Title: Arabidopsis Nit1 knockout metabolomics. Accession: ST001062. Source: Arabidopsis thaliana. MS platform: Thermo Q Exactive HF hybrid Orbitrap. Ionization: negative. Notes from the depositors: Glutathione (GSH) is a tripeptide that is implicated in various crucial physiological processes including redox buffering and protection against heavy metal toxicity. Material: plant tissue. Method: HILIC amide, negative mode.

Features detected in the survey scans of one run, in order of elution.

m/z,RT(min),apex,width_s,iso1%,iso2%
517.164,8.60,7.5e5,5,-,-
133.008,8.60,7.4e5,2,-,-
143.045,8.60,3.4e5,5,-,-
277.115,8.60,2.8e5,2,-,-
285.082,8.60,2.9e6,3,-,-
301.056,8.60,9.0e5,3,-,-
131.458,8.60,5.0e5,3,-,-
199.033,8.60,4.5e5,4,-,-
194.041,8.60,4.5e5,3,-,-
111.019,8.61,1.5e6,3,-,-
70.028,8.61,1.1e6,3,-,-
129.232,8.61,7.4e5,3,-,-
72.992,8.61,6.2e5,7,-,-
71.024,8.61,5.7e5,2,-,-
100.932,8.61,5.2e5,8,-,-
415.086,8.61,4.6e5,2,-,-
96.008,8.61,4.4e5,3,-,-
248.023,8.61,3.7e5,4,-,-
132.042,8.62,3.7e6,2,-,-
96.968,8.62,4.2e5,5,-,-
473.163,8.63,1.7e6,3,21,-
186.051,8.63,1.4e6,3,-,-
300.081,8.63,1.3e6,1,-,-
130.633,8.63,5.5e5,3,-,-
86.023,8.63,3.4e5,4,-,-
150.022,8.64,1.4e6,2,-,-
194.012,8.64,1.1e6,2,-,-
161.056,8.64,8.8e5,3,-,-
344.083,8.64,4.1e5,2,-,-
287.034,8.65,3.2e6,2,-,-
488.163,8.65,2.3e6,3,24,-
129.018,8.65,2.0e6,8,-,-
275.041,8.65,1.7e6,8,-,-
215.032,8.65,1.4e6,2,-,-
235.046,8.65,1.3e6,9,-,-
108.011,8.65,1.3e6,2,-,-
145.561,8.65,1.2e6,2,-,-
146.531,8.65,1.2e6,2,-,-
208.054,8.65,8.9e5,9,-,-
277.104,8.65,7.7e5,5,-,-
194.049,8.65,7.7e5,2,-,-
325.114,8.65,7.6e5,6,-,-
151.076,8.65,7.4e5,2,-,-
224.056,8.65,7.3e5,4,-,-
269.024,8.65,6.2e5,2,-,-
319.031,8.65,6.2e5,2,-,-
353.037,8.65,5.3e5,4,-,-
598.095,8.65,5.0e5,3,-,-
336.094,8.65,4.7e5,4,-,-
416.142,8.65,3.1e5,3,-,-
313.116,8.65,3.1e5,2,-,-
147.042,8.65,3.0e6,3,-,-
283.049,8.65,1.3e6,6,-,-
148.225,8.65,1.0e6,2,-,-
101.023,8.65,9.9e5,12,-,-
105.074,8.65,8.1e5,2,-,-
148.057,8.65,7.5e5,2,-,-
337.064,8.65,6.1e5,3,-,-
85.028,8.65,5.2e5,2,-,-
233.030,8.65,4.3e5,3,-,-
383.115,8.65,3.9e5,3,-,-
143.912,8.66,7.6e5,3,-,-
154.998,8.67,3.2e5,6,-,-
307.041,8.67,3.1e5,8,-,-
293.099,8.67,2.7e5,2,-,-
173.056,8.67,2.3e6,2,-,-
331.055,8.67,1.5e6,3,-,-
311.099,8.67,4.2e5,5,-,-
358.064,8.67,3.7e5,2,-,-
218.067,8.67,3.7e5,6,-,-
180.980,8.68,1.8e6,3,-,-
237.019,8.68,6.3e5,5,-,-
232.932,8.68,3.0e5,8,-,-
114.055,8.68,2.7e5,4,-,-
316.068,8.69,5.5e5,3,-,-
132.986,8.69,3.3e5,7,-,-
99.008,8.69,2.8e5,12,-,-
343.124,8.70,8.7e5,3,-,-
321.142,8.70,8.5e5,3,-,-
217.082,8.70,3.2e5,3,-,-
272.066,8.70,2.8e5,2,-,-
306.142,8.70,2.7e5,3,-,-
102.055,8.71,4.1e6,4,-,-
147.029,8.71,3.9e6,5,-,-
248.078,8.71,1.1e6,3,-,-
516.205,8.71,9.7e5,3,17,-
87.007,8.71,8.8e5,8,-,-
371.166,8.71,7.8e5,2,-,-
306.049,8.71,6.9e5,9,-,-
280.104,8.71,5.6e5,4,-,-
219.098,8.71,4.1e5,3,-,-
161.008,8.71,3.4e5,4,-,-
175.085,8.71,3.2e5,3,-,-
271.057,8.71,3.0e5,8,-,-
237.084,8.72,2.4e6,3,7,-
242.052,8.72,1.1e6,4,10,-
278.052,8.72,1.0e6,3,13,-
259.066,8.72,6.1e5,2,-,-
133.042,8.72,5.3e5,5,-,-
192.023,8.72,5.1e5,6,-,-
96.044,8.72,4.5e5,6,-,-
133.019,8.72,3.9e5,6,-,-
232.046,8.72,3.7e5,5,-,-
389.145,8.73,5.8e5,2,-,-
231.023,8.73,3.3e5,7,-,-
556.165,8.75,1.1e6,3,25,-
477.113,8.75,6.9e5,3,14,-
161.045,8.75,6.5e5,12,-,-
429.105,8.75,4.0e5,2,-,-
507.157,8.75,3.9e5,3,21,-
131.082,8.76,1.6e6,3,-,-
299.026,8.76,5.8e5,3,-,-
234.062,8.76,3.4e5,4,-,-
133.019,8.77,3.1e5,4,-,-
112.984,8.78,4.8e5,7,-,-
124.983,8.78,2.2e6,1,-,-
219.098,8.79,9.5e5,3,-,-
163.060,8.81,4.2e6,5,5,3
483.105,8.81,3.8e6,2,19,12
104.034,8.81,3.6e6,5,3,-
193.035,8.81,3.1e6,3,6,6
89.023,8.81,2.6e6,2,3,-
267.072,8.81,2.4e6,2,10,-
101.023,8.81,1.9e6,5,5,-
113.034,8.81,1.8e6,3,-,-
129.018,8.81,1.5e6,2,9,5
158.045,8.81,1.4e6,5,9,-
188.056,8.81,1.3e6,5,7,-
119.034,8.81,1.2e6,3,-,-
435.136,8.81,1.2e6,2,17,-
401.142,8.81,1.2e6,2,12,-
341.109,8.81,1.1e6,2,17,-
105.018,8.81,9.5e5,5,-,-
118.050,8.81,8.4e5,5,-,-
87.007,8.81,8.3e5,6,-,-
114.019,8.81,8.0e5,3,-,-
113.023,8.81,6.8e5,2,-,-
251.077,8.81,6.6e5,2,-,-
415.157,8.81,4.7e5,2,-,-
75.007,8.81,4.5e5,5,-,-
305.065,8.81,4.3e5,2,-,-
419.141,8.81,4.1e5,2,-,-
473.163,8.81,4.1e5,4,-,-
127.050,8.81,3.9e5,5,-,-
154.998,8.81,3.7e5,7,-,-
143.034,8.81,3.7e5,2,-,-
223.046,8.81,3.5e5,5,-,-
303.131,8.81,3.2e5,1,-,-
403.110,8.81,3.2e5,2,-,-
416.142,8.81,3.2e5,2,-,-
382.111,8.81,3.0e5,2,-,-
278.088,8.81,3.0e5,4,-,-
319.115,8.81,2.9e5,3,-,-
387.115,8.81,3.5e6,4,14,3
112.984,8.81,8.7e5,3,-,-
377.086,8.81,3.3e5,3,-,-
91.002,8.83,2.1e6,8,-,-
213.078,8.83,3.6e5,21,-,-
171.006,8.85,2.7e6,4,-,-
224.077,8.85,1.8e6,3,8,-
100.039,8.85,8.7e5,3,-,-
165.079,8.85,6.5e5,5,-,-
160.061,8.85,5.9e5,4,-,-
255.106,8.85,3.6e6,7,5,-
201.135,8.85,2.6e6,2,7,-
239.077,8.85,2.4e6,6,8,-
146.965,8.85,2.3e6,5,-,-
228.036,8.85,1.1e6,4,-,-
129.018,8.85,1.1e6,3,-,-
224.068,8.85,8.4e5,2,10,-
358.158,8.85,7.5e5,5,16,-
165.002,8.85,6.9e5,6,-,-
217.991,8.85,6.8e5,6,-,-
212.041,8.85,5.3e5,4,-,-
165.033,8.85,4.6e5,2,-,-
175.072,8.85,3.6e5,2,-,-
342.163,8.85,3.5e5,4,-,-
340.107,8.85,3.1e5,2,-,-
216.023,8.85,3.0e5,7,-,-
199.018,8.85,2.7e5,2,-,-
291.047,8.86,5.1e5,5,-,-
346.056,8.89,2.3e6,4,12,-
243.018,8.89,2.1e6,6,-,-
135.029,8.89,1.8e6,2,-,-
250.018,8.89,1.0e6,5,4,-
234.023,8.89,2.8e5,4,-,-
280.029,8.89,3.0e5,3,-,-
317.055,8.90,2.8e6,3,9,4
164.056,8.90,6.3e5,3,-,-
112.984,8.90,5.6e5,4,-,-
406.121,8.91,2.4e6,2,15,4
101.023,8.91,8.3e5,8,-,-
343.125,8.91,6.2e5,3,10,-
509.173,8.91,4.1e5,2,39,-
389.131,8.91,3.6e5,3,21,-
254.015,8.91,3.0e5,4,-,-
167.996,8.91,2.9e5,3,-,-
299.100,8.92,1.3e6,2,13,-
134.017,8.93,1.4e6,3,-,-
217.083,8.93,1.4e6,2,7,-
469.089,8.93,4.3e5,3,22,13
78.958,8.95,1.1e6,3,-,-
231.932,8.95,9.9e5,14,-,-
168.981,8.95,7.0e5,13,-,-
330.068,8.95,4.3e5,3,-,-
328.059,8.95,4.2e5,4,12,-
613.161,8.95,4.2e5,2,19,-
635.144,8.95,3.0e5,2,19,-
76.519,8.95,2.9e5,3,-,-
187.941,8.95,2.9e5,14,-,-
474.059,8.96,6.4e5,3,15,-
249.055,8.97,3.9e5,3,-,-
166.974,8.98,3.6e6,5,4,-
78.958,8.98,1.1e6,4,-,-
112.984,8.98,5.1e5,7,-,-
370.111,8.98,3.4e5,3,11,-
323.029,8.99,1.1e6,3,9,-
131.045,8.99,7.0e5,9,-,-
146.965,8.99,4.0e5,3,-,-
229.012,8.99,3.2e5,10,-,-
101.023,9.00,8.5e5,6,-,-
410.061,9.01,7.1e5,3,16,-
485.164,9.02,3.9e6,3,21,4
224.067,9.02,1.5e6,3,10,-
113.034,9.02,9.1e5,3,5,-
60.519,9.02,3.5e5,3,-,-
507.146,9.03,8.3e5,3,17,-
264.060,9.03,4.6e5,4,-,-
438.137,9.03,4.0e5,4,20,-
243.075,9.03,3.4e5,3,-,-
327.056,9.04,3.0e5,4,-,-
276.073,9.04,5.3e5,3,10,-
361.099,9.04,3.6e5,4,-,-
164.056,9.04,3.4e5,3,-,-
391.110,9.05,7.9e5,3,13,-
146.045,9.05,6.4e5,7,-,-
433.120,9.05,3.7e5,3,15,-
331.088,9.05,3.7e5,4,-,-
163.024,9.06,4.2e5,11,-,-
217.008,9.06,4.0e5,2,-,-
195.059,9.06,4.0e5,5,-,-
353.037,9.06,3.2e5,11,-,-
251.041,9.07,2.5e6,11,12,3
193.035,9.07,1.2e6,11,-,-
203.067,9.07,6.8e5,6,-,-
75.007,9.07,6.8e5,5,-,-
241.047,9.07,4.6e5,10,-,-
118.997,9.07,4.5e5,5,-,-
302.136,9.07,3.0e5,3,-,-
474.147,9.07,2.7e5,4,-,-
278.052,9.07,4.3e5,4,-,-
88.987,9.07,3.1e5,5,-,-
335.026,9.07,3.0e5,5,-,-
307.115,9.08,3.5e6,4,14,-
287.050,9.08,2.5e6,4,7,-
91.058,9.08,1.6e6,4,-,-
134.042,9.08,1.4e6,4,-,-
78.958,9.08,1.0e6,4,-,-
232.046,9.08,9.9e5,6,-,-
385.045,9.08,9.2e5,3,-,-
129.018,9.08,8.8e5,5,-,-
71.012,9.08,8.4e5,4,-,-
177.040,9.08,7.2e5,12,-,-
415.055,9.08,6.8e5,3,-,-
301.020,9.08,6.0e5,4,-,-
303.024,9.08,5.4e5,4,-,-
223.046,9.08,5.2e5,5,-,-
311.099,9.08,4.6e5,4,-,-
111.008,9.08,4.5e5,4,-,-
290.069,9.08,4.0e5,3,-,-
261.073,9.08,3.7e5,4,-,-
133.902,9.08,3.3e5,3,-,-
117.018,9.08,3.3e5,3,-,-
165.000,9.08,3.2e5,5,-,-
130.195,9.08,3.1e5,2,-,-
131.613,9.08,3.0e5,2,-,-
85.028,9.08,3.0e5,3,-,-
118.050,9.08,2.9e5,9,-,-
355.034,9.08,2.8e5,4,-,-
231.955,9.08,2.7e5,3,-,-
114.019,9.09,2.1e6,3,3,-
271.050,9.09,1.2e6,4,15,-
275.041,9.09,1.1e6,5,-,-
202.035,9.09,6.9e5,4,-,-
220.046,9.09,5.0e5,4,-,-
319.031,9.09,4.4e5,7,-,-
272.992,9.09,3.3e5,4,-,-
209.030,9.09,4.2e5,5,-,-
305.045,9.10,4.4e6,9,10,-
128.034,9.10,1.8e6,3,-,-
293.099,9.10,1.1e6,4,7,-
105.018,9.10,7.3e5,5,-,-
111.008,9.10,5.6e5,2,-,-
235.046,9.10,5.1e5,7,-,-
217.083,9.10,4.9e5,4,-,-
100.932,9.10,3.5e5,15,-,-
149.008,9.10,3.4e5,4,-,-
132.058,9.11,1.4e6,4,-,-
315.097,9.11,9.4e5,2,-,-
218.012,9.11,8.2e5,3,9,-
245.054,9.11,5.8e5,2,-,-
173.129,9.11,5.3e5,3,-,-
217.008,9.11,4.5e5,2,-,-
369.085,9.11,3.0e5,2,-,-
168.042,9.12,3.4e6,3,-,-
262.057,9.12,4.8e5,3,-,-
131.081,9.12,3.9e5,2,-,-
75.007,9.12,3.2e5,2,-,-
203.019,9.13,3.0e6,2,-,-
91.002,9.13,2.1e6,7,-,-
230.007,9.13,1.1e6,3,-,-
140.011,9.13,6.1e5,11,-,-
250.093,9.13,3.9e5,3,-,-
285.097,9.13,3.6e5,2,-,-
417.035,9.13,2.8e5,2,-,-
481.051,9.13,2.7e5,1,-,-
280.036,9.14,2.0e6,3,4,-
378.013,9.14,7.2e5,4,-,-
573.967,9.14,4.8e5,9,-,-
439.086,9.14,4.4e5,2,-,-
405.092,9.14,3.8e5,4,-,-
233.151,9.15,1.5e6,3,6,-
297.083,9.15,3.7e5,3,-,-
97.231,9.15,2.8e5,2,-,-
96.706,9.15,2.7e5,5,-,-
285.122,9.15,6.0e5,2,-,-
91.002,9.16,2.1e6,3,-,-
481.076,9.16,3.9e5,3,-,-
158.925,9.17,1.9e6,5,-,-
475.990,9.17,1.1e6,9,-,-
142.974,9.17,1.0e6,6,-,-
294.928,9.17,7.7e5,5,-,-
301.020,9.17,6.8e5,8,-,-
274.105,9.17,5.2e5,2,-,-
229.012,9.17,3.7e5,2,-,-
73.231,9.17,3.0e5,7,-,-
128.034,9.17,2.1e6,3,-,-
390.901,9.17,1.6e6,6,-,-
182.012,9.17,1.4e6,3,-,-
216.928,9.17,4.8e5,10,-,-
391.076,9.17,4.4e5,9,-,-
414.846,9.17,4.3e5,3,-,-
80.962,9.17,3.0e5,5,-,-
488.878,9.17,2.9e5,5,-,-
164.956,9.17,2.9e5,11,-,-
172.061,9.19,1.9e6,3,8,-
513.123,9.20,4.3e5,2,-,-
176.926,9.20,1.6e6,4,-,-
96.950,9.20,1.1e6,2,-,-
194.894,9.20,6.9e5,3,-,-
254.071,9.20,4.0e5,2,-,-
473.152,9.23,1.7e6,3,18,-
571.129,9.23,5.4e5,3,-,-
174.937,9.23,4.6e5,3,-,-
96.973,9.23,3.1e5,5,-,-
128.034,9.24,2.5e6,4,-,-
176.926,9.24,6.4e5,2,-,-
194.993,9.24,5.9e5,2,-,-
196.894,9.24,4.7e5,8,-,-
601.140,9.24,4.3e5,3,-,-
96.959,9.26,1.1e6,3,-,-
159.964,9.26,7.0e5,9,-,-
412.883,9.26,6.5e5,9,-,-
96.959,9.26,1.3e6,3,-,-
314.906,9.26,9.2e5,8,-,-
308.099,9.26,5.7e5,9,14,-
293.028,9.26,3.0e5,8,-,-
406.076,9.26,2.9e5,5,-,-
263.018,9.27,4.5e5,11,-,-
261.073,9.27,2.9e5,7,-,-
96.952,9.29,2.7e5,2,-,-
91.002,9.29,2.3e6,9,4,-
293.045,9.30,3.2e6,3,10,3
252.039,9.30,2.5e6,5,7,1
155.065,9.30,2.1e6,5,-,-
455.991,9.30,5.3e5,4,-,-
203.067,9.32,1.7e6,3,8,-
115.003,9.32,1.6e6,5,4,-
275.089,9.32,7.3e5,3,8,-
301.044,9.32,5.6e5,3,-,-
185.056,9.32,5.2e5,2,-,-
149.008,9.32,2.7e5,5,-,-
553.968,9.32,2.7e5,4,-,-
128.034,9.32,2.3e6,20,-,-
300.049,9.32,1.0e6,5,11,-
209.030,9.32,3.8e5,5,-,-
369.085,9.32,3.5e5,5,-,-
111.008,9.32,3.0e5,5,-,-
305.045,9.34,2.2e6,7,11,4
232.046,9.34,4.9e5,5,-,-
398.026,9.34,4.7e5,6,-,-
235.046,9.34,4.5e5,7,10,-
319.031,9.34,3.7e5,10,-,-
221.030,9.34,3.4e5,3,-,-
273.026,9.34,3.2e5,7,-,-
78.958,9.35,2.7e6,3,-,-
439.086,9.35,2.1e6,2,-,-
231.932,9.35,5.6e5,6,-,-
223.046,9.35,4.1e5,5,-,-
263.041,9.35,3.9e5,2,-,-
